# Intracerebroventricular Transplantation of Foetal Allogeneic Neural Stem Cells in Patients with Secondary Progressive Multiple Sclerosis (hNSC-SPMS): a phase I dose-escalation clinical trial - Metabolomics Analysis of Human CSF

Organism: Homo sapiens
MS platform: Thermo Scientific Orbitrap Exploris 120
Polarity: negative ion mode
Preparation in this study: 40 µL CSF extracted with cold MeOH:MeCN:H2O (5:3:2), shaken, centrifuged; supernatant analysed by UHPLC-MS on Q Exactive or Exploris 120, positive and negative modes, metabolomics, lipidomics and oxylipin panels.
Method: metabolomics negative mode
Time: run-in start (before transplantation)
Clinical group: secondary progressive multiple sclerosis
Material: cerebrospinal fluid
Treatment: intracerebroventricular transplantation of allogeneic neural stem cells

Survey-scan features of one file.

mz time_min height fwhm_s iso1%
163.0401 2.68 2.0e5 2 -
408.9978 2.68 2.0e5 1 -
146.9660 2.68 1.9e5 1 -
92.9280 2.68 1.9e5 2 -
87.0088 2.68 1.9e5 11 -
454.2732 2.68 1.9e5 1 -
215.0328 2.68 1.8e5 1 -
293.1792 2.68 1.8e5 6 -
115.0401 2.68 1.8e5 2 -
161.9136 2.68 1.8e5 2 -
433.0424 2.68 1.7e5 1 -
507.0309 2.68 1.7e5 3 38
240.0772 2.68 1.6e5 2 -
469.2926 2.68 1.6e5 3 -
112.9993 2.68 1.6e5 2 -
89.0421 2.68 1.6e5 2 -
118.9696 2.68 1.5e5 2 -
377.2903 2.68 1.4e5 6 -
256.2364 2.68 1.4e5 4 -
136.9912 2.68 1.4e5 2 -
157.0870 2.68 1.2e5 2 -
391.2889 2.68 1.2e5 5 -
282.0698 2.68 1.2e5 1 -
112.9550 2.68 1.2e5 11 -
156.0013 2.68 1.2e5 2 -
297.2435 2.68 1.2e5 2 -
179.0350 2.68 1.1e5 2 -
134.0472 2.68 1.1e5 3 -
613.5597 2.68 1.0e5 2 -
129.0194 2.68 8.8e4 4 -
160.9374 2.68 7.4e4 4 -
361.2782 2.68 7.1e4 4 -
419.1515 2.68 7.0e4 2 -
227.2017 2.68 9.7e5 2 -
221.1215 2.68 5.4e5 11 -
103.0401 2.68 4.0e5 2 -
125.9002 2.68 3.3e5 14 -
103.0037 2.68 2.8e5 2 -
611.3835 2.68 2.4e5 2 36
557.4972 2.68 2.3e5 1 46
156.9909 2.68 1.7e5 1 -
277.0513 2.68 1.7e5 2 -
157.1235 2.68 1.6e5 2 -
377.2989 2.68 1.4e5 2 -
298.1564 2.68 1.3e5 2 -
281.2486 2.68 1.3e5 9 -
173.0456 2.68 1.3e5 4 -
520.3935 2.68 1.2e5 6 -
221.0668 2.68 1.1e5 1 -
179.0562 2.68 1.0e5 5 -
112.0153 2.68 9.5e4 3 -
431.0871 2.69 4.9e5 2 29
821.1165 2.69 1.1e6 3 -
884.1116 2.69 1.5e5 2 -
885.1123 2.69 1.5e5 2 -
587.1069 2.69 1.3e5 1 -
591.0833 2.69 1.2e5 1 -
249.0778 2.69 6.5e4 2 -
857.0931 2.70 9.0e5 3 66
300.0256 2.70 8.6e5 2 6
301.0232 2.70 7.3e5 1 -
823.1148 2.70 6.6e5 3 53
389.0765 2.70 5.5e5 2 27
463.0590 2.70 3.6e5 2 -
524.1116 2.70 3.1e5 1 -
431.0327 2.70 2.9e5 5 30
589.0858 2.70 1.3e5 1 -
585.1274 2.70 1.3e5 1 -
147.9589 2.70 1.3e5 11 -
610.1542 2.70 1.1e5 4 -
502.0877 2.70 8.3e4 1 -
80.9169 2.70 5.2e5 32 -
446.0847 2.70 9.8e4 2 -
424.0737 2.70 9.2e4 5 -
717.1052 2.71 8.0e5 1 65
789.0353 2.71 6.6e5 1 62
99.9258 2.71 1.6e5 5 -
581.0497 2.71 1.6e5 2 -
655.0686 2.71 1.5e5 4 -
651.0864 2.71 1.1e5 1 -
634.0583 2.71 9.1e4 1 -
739.0899 2.71 8.1e4 1 -
168.9894 2.71 7.9e4 4 -
521.0828 2.71 9.8e5 2 43
595.1020 2.71 1.7e5 2 47
93.0205 2.71 1.4e5 3 -
584.0784 2.71 7.8e4 1 -
157.0871 2.72 7.3e4 4 -
669.2985 2.72 6.9e4 4 -
647.1274 2.72 2.9e5 5 53
349.0552 2.72 1.3e5 9 -
163.0401 2.72 1.1e5 2 -
838.1858 2.72 7.1e4 3 -
898.1827 2.73 7.2e5 5 52
331.1587 2.73 1.9e5 1 -
361.2593 2.73 1.6e5 2 -
372.2940 2.73 1.3e5 5 -
433.3173 2.73 7.9e4 2 -
393.2959 2.73 6.8e4 1 -
418.3253 2.73 6.7e4 2 -
463.3277 2.73 7.7e5 1 18
351.2306 2.73 4.1e5 1 -
439.2834 2.73 3.3e5 1 -
646.1308 2.73 2.2e5 4 -
477.3926 2.73 1.7e5 1 -
779.5713 2.73 1.2e5 2 -
353.2278 2.73 1.1e5 1 -
256.8464 2.73 8.6e4 5 -
160.9369 2.73 7.7e4 1 -
266.1513 2.73 6.9e4 4 -
133.9919 2.73 6.8e4 4 -
673.1500 2.73 6.6e4 2 -
309.2048 2.73 5.1e5 2 -
635.4745 2.73 4.1e5 2 45
323.1895 2.73 3.0e5 1 -
216.8538 2.73 2.8e5 11 -
285.1602 2.73 1.5e5 1 -
701.5943 2.74 4.2e5 2 46
785.0539 2.74 2.5e5 2 53
571.1116 2.74 9.1e4 5 -
896.1832 2.74 1.1e6 5 78
835.1877 2.74 8.2e5 7 41
645.1305 2.74 3.7e5 5 -
248.5818 2.74 1.2e5 2 -
817.1785 2.74 1.2e5 2 -
649.1254 2.74 9.1e4 2 -
114.9493 2.74 8.6e4 3 -
80.0016 2.74 7.2e4 4 -
720.1494 2.74 7.2e4 3 -
317.1067 2.74 6.6e4 2 -
807.1576 2.74 6.4e4 4 -
833.1895 2.75 1.3e6 7 -
519.1036 2.75 1.2e6 5 36
372.0647 2.75 1.2e6 2 10
149.0096 2.75 1.0e6 2 -
373.0627 2.75 8.2e5 2 19
224.0317 2.75 7.9e5 4 -
300.0256 2.75 6.8e5 2 -
953.1237 2.75 2.7e5 4 57
951.1244 2.75 2.3e5 4 95
685.1153 2.75 2.2e5 2 55
879.2157 2.75 2.1e5 3 -
900.1821 2.75 1.8e5 5 41
387.0972 2.75 1.6e5 3 -
92.0216 2.75 1.5e5 1 -
613.0758 2.75 1.5e5 2 62
739.1027 2.75 1.5e5 1 56
505.0512 2.75 1.2e5 2 -
817.1569 2.75 1.2e5 4 -
672.1491 2.75 1.1e5 3 -
818.1580 2.75 1.1e5 5 83
150.0092 2.75 9.7e4 5 -
365.1641 2.75 9.3e4 3 -
135.0426 2.75 8.9e4 11 -
419.1517 2.75 8.4e4 3 -
884.0815 2.75 8.2e4 2 -
929.1320 2.75 7.4e4 2 -
298.0464 2.75 5.2e5 3 -
599.0603 2.75 2.8e5 2 39
725.0872 2.75 2.8e5 1 74
609.1537 2.75 2.0e5 5 -
317.0723 2.75 1.6e5 2 -
241.0390 2.75 1.3e5 4 -
729.0861 2.75 1.3e5 2 -
321.0628 2.75 1.1e5 3 -
657.1020 2.75 9.8e4 1 -
151.0065 2.75 9.2e4 2 -
881.2127 2.75 8.6e4 2 -
217.8539 2.75 7.0e4 5 -
158.8710 2.75 6.9e4 4 -
660.0765 2.76 2.7e5 2 51
637.0510 2.76 2.6e5 1 -
797.1265 2.76 1.4e5 1 72
603.0860 2.76 1.2e5 1 -
579.1247 2.76 1.1e5 2 -
226.0284 2.76 9.5e4 2 -
247.0439 2.76 6.7e4 2 -
567.0883 2.76 1.3e6 1 41
315.0579 2.76 2.7e5 2 -
881.0830 2.76 2.0e5 2 79
564.0888 2.76 1.6e5 1 -
167.0202 2.76 1.5e5 2 -
917.0596 2.76 1.0e5 2 -
653.0883 2.76 8.8e4 2 -
316.0792 2.76 8.7e4 2 -
315.0819 2.77 2.8e5 3 -
74.9908 2.77 1.2e5 2 -
595.1018 2.77 8.3e5 1 42
376.0233 2.77 8.2e5 1 -
302.9851 2.77 7.9e5 1 -
377.0213 2.77 5.7e5 1 -
314.0824 2.77 5.5e5 4 -
525.0592 2.77 5.3e5 1 -
451.0579 2.77 4.3e5 1 -
655.0500 2.77 3.9e5 1 -
529.0672 2.77 3.5e5 1 -
435.0453 2.77 3.3e5 1 -
656.0503 2.77 2.8e5 1 64
226.0248 2.77 2.1e5 2 -
891.2310 2.77 1.8e5 2 80
493.0694 2.77 1.6e5 1 -
243.0533 2.77 1.5e5 3 -
174.8872 2.77 1.1e5 11 -
134.8947 2.78 9.9e5 7 -
446.0848 2.78 3.5e5 4 -
93.0207 2.78 2.1e5 4 -
575.1090 2.79 9.9e5 2 50
449.0435 2.79 9.4e5 2 24
551.1482 2.79 6.0e5 2 -
582.1176 2.79 4.9e5 2 -
906.2291 2.79 3.6e5 1 78
143.9914 2.79 1.7e5 2 -
834.1902 2.79 1.2e6 2 -
683.1726 2.79 1.1e6 1 47
550.1272 2.79 6.6e5 2 -
136.8917 2.79 4.5e5 3 -
552.1476 2.79 4.1e5 1 -
512.3617 2.79 3.6e5 4 -
317.0369 2.79 2.0e5 2 -
371.0583 2.79 1.7e5 2 -
661.4902 2.80 7.1e5 1 -
335.2206 2.80 4.3e5 2 -
449.0976 2.80 3.9e5 2 -
565.1637 2.80 2.2e5 2 -
445.0842 2.80 1.2e6 3 -
511.1150 2.80 5.3e5 3 -
396.3481 2.81 4.7e5 1 -
536.3806 2.81 2.6e5 4 -
78.9189 2.81 6.9e5 27 -
877.2152 2.81 6.2e5 4 75
300.0259 2.81 3.9e5 2 -
677.5498 2.81 3.0e5 4 44
372.3037 2.81 3.0e5 2 -
373.1173 2.81 2.5e5 3 -
470.2608 2.81 2.3e5 1 -
314.0824 2.82 9.0e5 2 -
239.0773 2.82 6.7e5 3 -
731.0664 2.82 6.2e5 2 -
473.3849 2.82 3.9e5 2 29
613.5412 2.82 3.3e5 1 -
733.0642 2.82 2.7e5 3 -
92.0216 2.82 2.2e5 2 -
702.5974 2.82 1.5e5 2 -
954.1239 2.82 1.5e5 2 -
255.2330 2.82 1.1e6 2 18
429.1949 2.82 7.4e5 1 25
593.3733 2.82 3.0e5 3 -
617.4821 2.82 2.7e5 3 -
846.6214 2.82 1.0e5 1 -
880.2148 2.82 1.9e5 2 -
129.0557 2.82 1.5e5 2 -
446.2417 2.82 1.4e5 2 -
897.2057 2.83 4.8e5 4 -
732.0673 2.83 4.7e5 2 -
248.0799 2.83 4.0e5 2 -
609.5102 2.83 3.7e5 1 -
749.0773 2.83 3.1e5 2 -
441.2630 2.83 3.0e5 4 -
923.3999 2.83 2.6e5 1 71
821.1163 2.83 2.6e5 2 -
169.8338 2.83 1.9e5 2 -
594.3755 2.83 1.9e5 2 -
357.1045 2.83 7.5e4 1 -
785.0535 2.83 7.9e5 1 66
136.8632 2.83 4.0e5 2 -
417.3406 2.83 3.4e5 3 -
221.1215 2.83 3.4e5 2 -
873.1826 2.83 3.1e5 2 -
636.1284 2.83 3.0e5 1 44
423.0741 2.83 2.6e5 2 -
596.1030 2.83 2.6e5 2 -
312.1722 2.83 2.4e5 15 -
891.2312 2.83 2.4e5 2 85
588.3414 2.83 2.1e5 2 -
340.2033 2.83 2.0e5 2 -
535.4030 2.83 1.9e5 1 -
806.1043 2.83 1.7e5 1 -
571.4951 2.83 1.6e5 2 -
469.2831 2.83 1.5e5 2 -
450.0435 2.83 1.4e5 1 -
305.1974 2.83 1.4e5 2 -
614.0764 2.83 1.3e5 2 -
279.2330 2.84 6.9e5 2 -
857.0926 2.84 4.8e5 4 63
537.0777 2.84 3.5e5 2 -
739.1027 2.84 2.2e5 1 -
425.0709 2.84 1.7e5 1 -
92.9280 2.84 9.2e4 1 -
417.3221 2.84 2.3e5 3 -
797.1267 2.84 2.0e5 1 -
615.0737 2.84 1.5e5 1 -
822.1169 2.84 1.5e5 2 -
118.0159 2.84 9.6e4 2 -
155.0017 2.85 7.0e5 3 -
265.1480 2.85 5.9e5 2 -
663.1049 2.85 3.3e5 2 -
74.9908 2.85 1.4e6 2 -
225.0618 2.85 1.1e6 2 -
89.0244 2.85 5.2e5 4 -
321.0626 2.85 4.2e5 2 -
136.8917 2.85 4.0e5 3 -
225.0078 2.85 3.7e5 2 -
723.1075 2.85 3.5e5 3 -
326.1877 2.85 2.4e5 3 -
241.0392 2.86 1.2e6 2 -
567.0885 2.86 7.5e5 2 -
299.0988 2.86 7.0e5 3 -
93.0013 2.86 6.5e5 2 -
285.0652 2.86 5.5e5 1 -
433.0666 2.86 4.9e5 2 -
74.9900 2.86 4.8e5 2 -
88.0040 2.86 3.7e5 5 -
173.0251 2.86 3.7e5 2 -
449.2944 2.86 3.6e5 3 -
715.6100 2.86 2.5e5 2 -
300.0258 2.86 4.9e5 3 -
118.9328 2.86 4.5e5 3 -
119.9470 2.86 3.6e5 2 -
127.0013 2.86 3.0e5 3 -
275.0543 2.87 1.0e6 2 -
126.9647 2.87 8.9e5 36 -
571.5123 2.87 8.0e5 2 43
703.3410 2.87 7.6e5 1 -
301.0231 2.87 6.8e5 1 -
407.2656 2.87 6.6e5 8 -
465.3073 2.87 3.9e5 4 -
159.9393 2.87 3.4e5 7 -
453.2709 2.87 3.2e5 6 -
561.0533 2.87 2.9e5 2 -
365.1641 2.87 2.5e5 5 -
134.8947 2.87 1.1e6 3 -
136.8630 2.87 6.4e5 1 -
277.0514 2.87 3.9e5 2 -
103.0037 2.87 3.2e5 3 -
94.9808 2.87 2.0e5 4 -
671.1539 2.87 1.1e6 1 48
511.1150 2.87 4.8e5 1 -
551.1482 2.87 4.7e5 2 -
929.1330 2.87 4.0e5 1 -
724.1082 2.87 2.2e5 2 -
611.1330 2.88 6.4e5 2 56
597.0811 2.88 2.8e5 4 -
587.3394 2.88 6.5e5 2 -
367.2617 2.88 6.0e5 4 -
339.1999 2.88 5.7e5 14 -
931.1308 2.88 4.4e5 3 -
248.0799 2.88 3.7e5 2 -
444.2449 2.88 3.7e5 6 -
239.0774 2.89 8.1e5 1 -
803.1059 2.89 5.5e5 4 71
468.2896 2.89 5.0e5 6 -
732.0667 2.89 4.8e5 1 -
583.4945 2.89 2.9e5 2 38
821.1163 2.89 2.7e5 2 67
594.3753 2.89 2.3e5 1 -
326.1877 2.89 1.9e5 5 -
149.0608 2.89 1.7e5 3 -
180.0336 2.89 1.7e5 4 -
101.0244 2.89 1.3e5 9 -
449.2578 2.89 7.3e5 2 23
283.2643 2.89 6.1e5 4 25
253.2173 2.89 4.8e5 2 -
701.5939 2.89 3.9e5 3 -
156.9123 2.89 1.8e5 2 -
477.0749 2.90 1.5e5 1 -
112.9993 2.90 1.1e5 3 -
128.0353 2.90 1.1e5 2 -
701.5031 2.90 1.8e5 1 60
160.0377 2.90 1.3e5 2 -
473.3850 2.91 1.0e6 2 -
701.5213 2.91 9.0e5 2 54
533.3519 2.91 8.7e5 5 -
627.5205 2.91 7.4e5 1 39
585.5103 2.91 4.3e5 2 -
617.4823 2.91 3.8e5 4 49
803.6625 2.91 3.7e5 2 62
613.5415 2.91 3.7e5 2 53
845.6179 2.91 3.6e5 2 74
954.1229 2.91 2.0e5 6 -
93.0205 2.91 1.8e5 2 -
427.2002 2.91 1.7e5 2 -
641.5729 2.91 1.7e5 2 -
557.4790 2.91 1.5e5 2 -
405.2859 2.91 1.4e5 2 -
357.0137 2.91 1.1e5 2 -
599.0783 2.91 7.3e4 3 -
537.0777 2.91 3.4e5 1 -
299.0809 2.91 1.4e5 14 -
135.0425 2.91 8.9e4 7 -
612.3308 2.91 7.4e4 2 -
279.2330 2.91 1.4e6 1 20
609.5101 2.91 4.9e5 1 46
129.0557 2.91 2.2e5 2 -
163.0401 2.91 2.1e5 2 -
227.2017 2.91 1.5e5 4 -
551.3629 2.91 1.3e5 3 -
569.3292 2.91 1.1e5 2 -
261.9846 2.91 8.5e4 5 -
198.9316 2.91 7.5e4 6 -
371.0659 2.92 9.8e5 2 27
